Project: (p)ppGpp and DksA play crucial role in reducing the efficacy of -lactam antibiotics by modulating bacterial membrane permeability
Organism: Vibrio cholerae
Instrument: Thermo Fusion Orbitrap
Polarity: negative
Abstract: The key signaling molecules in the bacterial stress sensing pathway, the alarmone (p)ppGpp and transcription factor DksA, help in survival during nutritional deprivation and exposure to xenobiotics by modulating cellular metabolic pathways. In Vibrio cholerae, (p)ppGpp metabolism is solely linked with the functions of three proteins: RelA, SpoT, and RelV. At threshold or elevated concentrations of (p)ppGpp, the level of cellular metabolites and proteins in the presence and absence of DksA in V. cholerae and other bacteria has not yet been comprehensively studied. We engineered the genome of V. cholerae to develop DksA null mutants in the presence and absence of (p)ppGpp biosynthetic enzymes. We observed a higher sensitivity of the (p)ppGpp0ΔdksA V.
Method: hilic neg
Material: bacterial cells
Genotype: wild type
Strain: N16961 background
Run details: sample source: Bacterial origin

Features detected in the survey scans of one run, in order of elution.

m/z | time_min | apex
129.056 | 11.75 | 4.7e4
151.051 | 11.75 | 5.7e3
156.067 | 11.75 | 5.0e3
98.967 | 11.78 | 4.8e4
115.040 | 11.78 | 4.4e4
566.770 | 11.78 | 5.4e3
372.813 | 11.81 | 8.3e3
124.051 | 11.81 | 5.9e3
470.790 | 11.81 | 5.5e3
352.213 | 11.81 | 5.4e3
129.056 | 11.84 | 4.6e4
180.088 | 11.84 | 5.1e3
346.846 | 11.87 | 8.7e3
111.009 | 11.87 | 5.7e3
506.889 | 11.95 | 7.9e3
230.924 | 12.01 | 8.5e3
402.756 | 12.04 | 5.3e3
134.894 | 12.07 | 4.1e4
434.865 | 12.07 | 5.3e3
122.025 | 12.10 | 5.3e4
157.994 | 12.10 | 5.2e4
115.040 | 12.10 | 4.6e4
75.009 | 12.10 | 3.4e4
122.036 | 12.13 | 1.1e4
468.868 | 12.13 | 5.4e3
640.720 | 12.13 | 5.3e3
129.019 | 12.13 | 5.0e3
670.838 | 12.13 | 4.9e3
502.790 | 12.16 | 5.8e3
121.039 | 12.19 | 7.0e3
588.835 | 12.22 | 7.7e3
280.927 | 12.22 | 5.0e3
116.972 | 12.28 | 5.0e4
129.056 | 12.28 | 4.5e4
164.046 | 12.28 | 5.4e3
143.071 | 12.31 | 4.0e4
158.082 | 12.31 | 4.9e3
404.747 | 12.31 | 4.9e3
213.150 | 12.34 | 7.3e3
158.090 | 12.34 | 5.9e3
129.056 | 12.43 | 4.4e4
299.003 | 12.43 | 7.9e3
564.790 | 12.46 | 1.1e4
116.972 | 12.52 | 5.0e4
157.052 | 12.52 | 5.4e3
352.919 | 12.52 | 5.2e3
107.025 | 12.55 | 1.1e4
388.913 | 12.55 | 5.5e3
139.051 | 12.57 | 7.3e3
458.910 | 12.57 | 5.6e3
136.923 | 12.60 | 6.2e3
101.024 | 12.63 | 5.3e4
115.040 | 12.63 | 5.1e4
375.249 | 12.63 | 5.8e3
588.751 | 12.63 | 5.7e3
604.783 | 12.63 | 4.9e3
134.894 | 12.69 | 3.8e4
126.031 | 12.69 | 5.6e3
140.046 | 12.69 | 5.5e3
638.723 | 12.69 | 5.1e3
134.047 | 12.72 | 4.2e4
75.009 | 12.72 | 3.8e4
180.840 | 12.72 | 8.3e3
116.972 | 12.78 | 5.0e4
122.025 | 12.81 | 5.3e4
113.061 | 12.81 | 5.9e3
127.051 | 12.84 | 6.0e3
133.950 | 12.84 | 5.1e3
534.848 | 12.84 | 4.9e3
484.842 | 12.90 | 7.2e3
122.025 | 12.93 | 5.1e4
143.071 | 12.93 | 4.0e4
236.971 | 12.93 | 6.4e3
506.748 | 12.93 | 5.9e3
202.026 | 12.99 | 1.0e4
279.233 | 13.10 | 5.1e3
566.769 | 13.13 | 6.8e3
352.997 | 13.13 | 5.3e3
233.155 | 13.16 | 2.7e4
232.976 | 13.16 | 5.0e3
127.015 | 13.19 | 8.6e3
458.800 | 13.19 | 7.6e3
238.801 | 13.19 | 5.3e3
378.904 | 13.19 | 5.2e3
129.056 | 13.22 | 4.9e4
648.791 | 13.22 | 5.8e3
375.249 | 13.22 | 5.8e3
134.047 | 13.25 | 4.1e4
280.888 | 13.25 | 7.3e3
410.826 | 13.25 | 5.7e3
214.950 | 13.25 | 5.2e3
169.062 | 13.29 | 7.0e3
134.894 | 13.32 | 4.8e4
127.001 | 13.32 | 3.5e4
404.812 | 13.32 | 5.2e3
199.098 | 13.32 | 5.0e3
492.837 | 13.35 | 7.4e3
272.838 | 13.38 | 5.2e3
98.967 | 13.40 | 4.8e4
306.853 | 13.40 | 5.3e3
143.991 | 13.40 | 5.0e3
670.838 | 13.40 | 5.0e3
203.023 | 13.43 | 1.2e4
306.835 | 13.43 | 5.2e3
162.940 | 13.43 | 4.9e3
129.019 | 13.52 | 5.8e3
150.948 | 13.52 | 5.1e3
211.134 | 13.52 | 5.0e3
129.056 | 13.55 | 4.5e4
134.894 | 13.55 | 4.1e4
138.031 | 13.58 | 6.6e3
115.003 | 13.58 | 5.4e3
320.747 | 13.58 | 5.2e3
167.071 | 13.58 | 5.1e3
116.972 | 13.61 | 5.2e4
205.160 | 13.61 | 6.0e3
640.720 | 13.61 | 5.6e3
136.051 | 13.64 | 1.1e4
187.010 | 13.64 | 8.0e3
112.897 | 13.64 | 5.3e3
417.323 | 13.64 | 5.0e3
134.944 | 13.67 | 6.5e3
450.896 | 13.67 | 4.9e3
157.087 | 13.70 | 3.7e4
177.092 | 13.73 | 5.7e3
348.786 | 13.73 | 5.3e3
638.723 | 13.73 | 5.0e3
98.967 | 13.76 | 4.9e4
662.767 | 13.76 | 6.3e3
156.067 | 13.76 | 5.0e3
116.972 | 13.79 | 5.1e4
105.019 | 13.79 | 3.4e4
646.794 | 13.82 | 6.9e3
352.213 | 13.82 | 5.4e3
394.878 | 13.85 | 8.8e3
506.805 | 13.85 | 5.5e3
96.960 | 13.85 | 5.4e3
410.826 | 13.85 | 5.4e3
98.967 | 13.88 | 4.8e4
83.025 | 13.91 | 5.4e4
129.056 | 13.94 | 4.5e4
75.009 | 13.94 | 4.3e4
143.991 | 13.94 | 5.2e3
354.820 | 13.97 | 4.9e3
428.857 | 14.00 | 5.0e3
530.793 | 14.02 | 5.0e3
143.021 | 14.05 | 5.2e3
163.076 | 14.05 | 4.9e3
426.801 | 14.08 | 5.3e3
392.880 | 14.11 | 2.5e4
336.778 | 14.11 | 5.2e3
75.009 | 14.14 | 4.3e4
115.003 | 14.14 | 4.9e3
116.972 | 14.17 | 5.0e4
171.874 | 14.17 | 7.6e3
194.906 | 14.20 | 6.2e3
127.076 | 14.20 | 5.9e3
78.959 | 14.20 | 5.4e3
127.001 | 14.23 | 3.4e4
158.082 | 14.23 | 5.7e3
129.056 | 14.26 | 4.9e4
98.967 | 14.26 | 4.8e4
134.047 | 14.29 | 4.3e4
99.009 | 14.29 | 8.5e3
141.092 | 14.32 | 6.2e3
112.004 | 14.32 | 5.6e3
129.056 | 14.35 | 4.2e4
157.087 | 14.35 | 3.9e4
143.071 | 14.38 | 4.3e4
136.941 | 14.38 | 5.0e3
265.148 | 14.38 | 4.9e3
136.040 | 14.41 | 7.5e3
221.067 | 14.44 | 5.0e3
566.770 | 14.44 | 4.9e3
122.025 | 14.47 | 5.4e4
157.052 | 14.47 | 5.6e3
468.868 | 14.47 | 5.2e3
180.840 | 14.50 | 7.0e3
622.750 | 14.50 | 5.6e3
134.894 | 14.53 | 4.0e4
98.025 | 14.56 | 4.2e4
116.972 | 14.58 | 4.9e4
202.029 | 14.61 | 6.2e3
132.057 | 14.64 | 5.6e3
386.865 | 14.67 | 1.2e4
223.082 | 14.67 | 6.4e3
241.181 | 14.70 | 6.5e3
143.071 | 14.73 | 4.3e4
173.082 | 14.73 | 5.2e3
506.748 | 14.76 | 5.6e3
157.994 | 14.79 | 5.4e4
174.992 | 14.79 | 3.6e4
127.001 | 14.79 | 3.1e4
434.865 | 14.79 | 5.5e3
236.971 | 14.82 | 5.9e3
98.967 | 14.85 | 5.0e4
129.056 | 14.85 | 4.5e4
131.071 | 14.85 | 1.5e4
116.972 | 14.90 | 5.1e4
98.025 | 14.90 | 3.9e4
